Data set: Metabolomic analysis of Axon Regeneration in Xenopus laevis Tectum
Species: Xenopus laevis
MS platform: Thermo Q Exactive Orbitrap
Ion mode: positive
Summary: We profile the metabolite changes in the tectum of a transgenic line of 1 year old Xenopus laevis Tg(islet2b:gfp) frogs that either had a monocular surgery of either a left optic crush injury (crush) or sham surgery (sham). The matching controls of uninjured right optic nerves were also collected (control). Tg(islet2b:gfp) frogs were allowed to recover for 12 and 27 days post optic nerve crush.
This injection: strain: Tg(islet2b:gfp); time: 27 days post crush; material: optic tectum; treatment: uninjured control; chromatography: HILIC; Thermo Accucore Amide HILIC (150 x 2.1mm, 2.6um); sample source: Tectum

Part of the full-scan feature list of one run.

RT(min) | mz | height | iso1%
0.36 | 581.3640 | 1.3e5 | 38
0.36 | 144.1379 | 1.3e5 | -
0.36 | 389.2497 | 1.3e5 | -
0.36 | 283.3180 | 1.3e5 | -
0.36 | 277.1039 | 1.2e5 | -
0.36 | 453.2079 | 1.2e5 | -
0.36 | 183.1487 | 1.2e5 | -
0.36 | 127.1228 | 1.2e5 | -
0.36 | 169.1330 | 1.2e5 | -
0.36 | 560.4137 | 1.1e5 | -
0.36 | 228.2316 | 1.0e5 | -
0.36 | 468.3878 | 1.0e5 | -
0.36 | 625.3900 | 1.0e5 | -
0.36 | 103.0948 | 1.0e5 | -
0.36 | 284.3197 | 9.8e4 | -
0.36 | 460.3099 | 9.7e4 | -
0.36 | 136.1118 | 9.6e4 | -
0.36 | 482.4036 | 9.5e4 | -
0.36 | 387.0857 | 9.4e4 | -
0.36 | 198.0971 | 9.3e4 | -
0.36 | 133.0757 | 9.0e4 | -
0.36 | 526.4295 | 8.9e4 | -
0.36 | 546.3982 | 8.7e4 | -
0.36 | 494.3152 | 8.6e4 | -
0.36 | 257.1779 | 8.4e4 | -
0.45 | 205.0788 | 1.8e5 | -
0.45 | 285.3268 | 1.5e5 | -
0.50 | 94.0654 | 2.6e5 | -
0.50 | 85.0764 | 2.0e5 | -
0.50 | 389.2497 | 1.3e5 | -
0.50 | 578.4147 | 1.1e5 | -
0.50 | 276.2680 | 1.1e5 | -
0.50 | 572.3021 | 1.1e5 | -
0.50 | 136.1117 | 1.1e5 | -
0.50 | 534.3893 | 8.9e4 | -
0.50 | 394.3515 | 8.9e4 | -
0.50 | 91.0536 | 8.4e4 | -
0.52 | 121.0162 | 4.6e5 | -
0.55 | 321.1299 | 1.3e6 | -
0.55 | 641.3642 | 1.3e6 | 35
0.55 | 168.1572 | 1.3e6 | -
0.55 | 336.2733 | 1.3e6 | 16
0.55 | 158.1536 | 1.3e6 | -
0.55 | 277.1040 | 1.3e6 | -
0.55 | 520.3311 | 1.3e6 | 19
0.55 | 250.2005 | 1.3e6 | -
0.55 | 506.3229 | 1.2e6 | 27
0.55 | 453.2081 | 1.2e6 | -
0.55 | 270.3145 | 1.2e6 | -
0.55 | 372.2579 | 1.2e6 | -
0.55 | 87.1001 | 1.2e6 | -
0.55 | 330.3144 | 1.2e6 | 24
0.55 | 509.2860 | 1.2e6 | 46
0.55 | 299.3050 | 1.2e6 | -
0.55 | 153.1382 | 1.2e6 | -
0.55 | 393.2080 | 1.2e6 | 30
0.55 | 186.1847 | 1.1e6 | -
0.55 | 543.2469 | 1.1e6 | 29
0.55 | 675.3253 | 1.1e6 | 31
0.55 | 254.2834 | 1.1e6 | -
0.55 | 449.2859 | 1.1e6 | -
0.55 | 338.2597 | 1.1e6 | 22
0.55 | 483.2469 | 1.1e6 | -
0.55 | 331.2079 | 1.1e6 | -
0.55 | 268.2109 | 1.1e6 | -
0.55 | 374.3405 | 1.1e6 | 27
0.55 | 527.2729 | 1.1e6 | 31
0.55 | 280.2990 | 1.1e6 | -
0.55 | 434.2653 | 1.1e6 | -
0.55 | 719.3510 | 1.0e6 | 30
0.55 | 203.1749 | 1.0e6 | -
0.55 | 428.3357 | 1.0e6 | 32
0.55 | 400.3044 | 1.0e6 | -
0.55 | 685.3901 | 1.0e6 | -
0.55 | 258.2783 | 1.0e6 | -
0.55 | 271.2735 | 9.7e5 | -
0.55 | 155.1440 | 9.7e5 | -
0.55 | 239.1482 | 9.6e5 | -
0.55 | 302.2833 | 9.5e5 | -
0.55 | 537.3381 | 9.4e5 | 21
0.55 | 516.3880 | 9.2e5 | -
0.55 | 285.3270 | 9.1e5 | -
0.55 | 233.0779 | 9.0e5 | -
0.55 | 114.1277 | 8.6e5 | -
0.55 | 222.1693 | 8.5e5 | -
0.55 | 405.2597 | 8.5e5 | -
0.55 | 242.2470 | 8.5e5 | -
0.55 | 126.1276 | 8.4e5 | -
0.55 | 173.0780 | 8.4e5 | -
0.55 | 127.1228 | 8.4e5 | -
0.55 | 82.0530 | 8.4e5 | -
0.55 | 119.1178 | 8.4e5 | -
0.55 | 91.0544 | 8.3e5 | -
0.55 | 312.3614 | 8.3e5 | -
0.55 | 752.5134 | 8.1e5 | 30
0.55 | 462.2966 | 8.0e5 | 39
0.55 | 228.2316 | 7.9e5 | -
0.55 | 71.0820 | 7.9e5 | -
0.55 | 371.0911 | 7.8e5 | -
0.55 | 272.2938 | 7.7e5 | -
0.55 | 550.3486 | 7.6e5 | -
0.55 | 437.2342 | 7.5e5 | -
0.55 | 280.1900 | 7.4e5 | -
0.55 | 255.1559 | 7.3e5 | -
0.55 | 172.1690 | 7.2e5 | -
0.55 | 786.4741 | 7.0e5 | 50
0.55 | 97.0763 | 7.0e5 | -
0.55 | 465.2599 | 7.0e5 | -
0.55 | 387.0859 | 6.8e5 | -
0.55 | 564.3571 | 6.7e5 | -
0.55 | 499.2205 | 6.4e5 | -
0.55 | 278.2320 | 6.3e5 | -
0.55 | 148.0964 | 6.3e5 | -
0.55 | 200.2003 | 6.2e5 | -
0.55 | 495.0891 | 6.2e5 | 42
0.55 | 347.1296 | 6.1e5 | -
0.55 | 560.4139 | 6.0e5 | -
0.55 | 497.2343 | 6.0e5 | -
0.55 | 796.5393 | 5.9e5 | -
0.55 | 425.2856 | 5.8e5 | -
0.55 | 214.2159 | 5.7e5 | -
0.55 | 581.3644 | 5.7e5 | 42
0.55 | 90.9769 | 5.6e5 | -
0.55 | 202.1796 | 5.6e5 | -
0.55 | 416.2840 | 5.5e5 | -
0.55 | 322.1340 | 5.5e5 | -
0.55 | 179.0347 | 5.5e5 | -
0.55 | 342.3357 | 5.5e5 | -
0.55 | 115.1229 | 5.4e5 | -
0.55 | 144.1380 | 5.4e5 | -
0.55 | 571.2992 | 5.3e5 | -
0.55 | 277.0769 | 5.1e5 | -
0.55 | 88.0761 | 5.1e5 | -
0.55 | 117.1022 | 5.1e5 | -
0.55 | 206.1017 | 5.0e5 | -
0.55 | 326.2525 | 5.0e5 | -
0.55 | 116.1433 | 5.0e5 | -
0.55 | 252.1433 | 4.9e5 | -
0.55 | 90.0917 | 4.9e5 | -
0.55 | 659.3514 | 4.9e5 | -
0.55 | 334.2861 | 4.8e5 | -
0.55 | 316.3202 | 4.8e5 | -
0.55 | 615.3252 | 4.8e5 | -
0.55 | 439.2206 | 4.6e5 | -
0.55 | 481.2604 | 4.6e5 | -
0.55 | 391.1923 | 4.5e5 | -
0.55 | 190.1068 | 4.4e5 | -
0.55 | 97.0399 | 4.3e5 | -
0.55 | 294.2785 | 4.3e5 | -
0.55 | 122.0963 | 4.2e5 | -
0.55 | 155.1538 | 4.2e5 | -
0.55 | 283.1742 | 4.2e5 | -
0.55 | 289.1402 | 4.1e5 | -
0.55 | 310.2729 | 4.1e5 | -
0.55 | 342.1006 | 4.1e5 | -
0.55 | 354.2837 | 4.0e5 | -
0.55 | 594.3754 | 4.0e5 | -
0.55 | 340.3926 | 4.0e5 | -
0.55 | 291.2153 | 3.9e5 | -
0.55 | 830.4999 | 3.9e5 | -
0.55 | 608.3831 | 3.9e5 | -
0.55 | 436.2623 | 3.9e5 | -
0.55 | 108.0809 | 3.8e5 | -
0.55 | 703.3771 | 3.8e5 | -
0.55 | 550.6270 | 3.8e5 | -
0.55 | 210.1330 | 3.8e5 | -
0.55 | 336.3100 | 3.7e5 | -
0.55 | 286.3094 | 3.7e5 | -
0.55 | 541.2606 | 3.7e5 | -
0.55 | 763.3774 | 3.6e5 | -
0.55 | 156.0417 | 3.6e5 | -
0.55 | 386.2370 | 3.6e5 | -
0.55 | 303.1406 | 3.6e5 | -
0.55 | 460.3100 | 3.6e5 | -
0.55 | 625.3900 | 3.5e5 | -
0.55 | 485.2442 | 3.5e5 | -
0.55 | 511.0842 | 3.5e5 | -
0.55 | 329.1714 | 3.4e5 | -
0.55 | 405.0521 | 3.4e5 | -
0.55 | 479.0939 | 3.4e5 | -
0.55 | 340.3564 | 3.4e5 | -
0.55 | 729.4161 | 3.3e5 | -
0.55 | 129.1384 | 3.3e5 | -
0.55 | 130.1224 | 3.2e5 | -
0.55 | 160.1328 | 3.1e5 | -
0.55 | 212.2003 | 3.1e5 | -
0.55 | 200.2367 | 3.0e5 | -
0.55 | 128.1432 | 3.0e5 | -
0.55 | 362.3040 | 3.0e5 | -
0.55 | 403.1920 | 3.0e5 | -
0.55 | 138.0658 | 2.9e5 | -
0.55 | 342.2110 | 2.9e5 | -
0.55 | 474.2903 | 2.8e5 | -
0.55 | 133.0758 | 2.8e5 | -
0.55 | 347.1664 | 2.8e5 | -
0.55 | 134.0961 | 2.7e5 | -
0.55 | 604.4395 | 2.7e5 | -
0.55 | 301.0743 | 2.7e5 | -
0.55 | 142.1587 | 2.6e5 | -
0.55 | 174.1484 | 2.6e5 | -
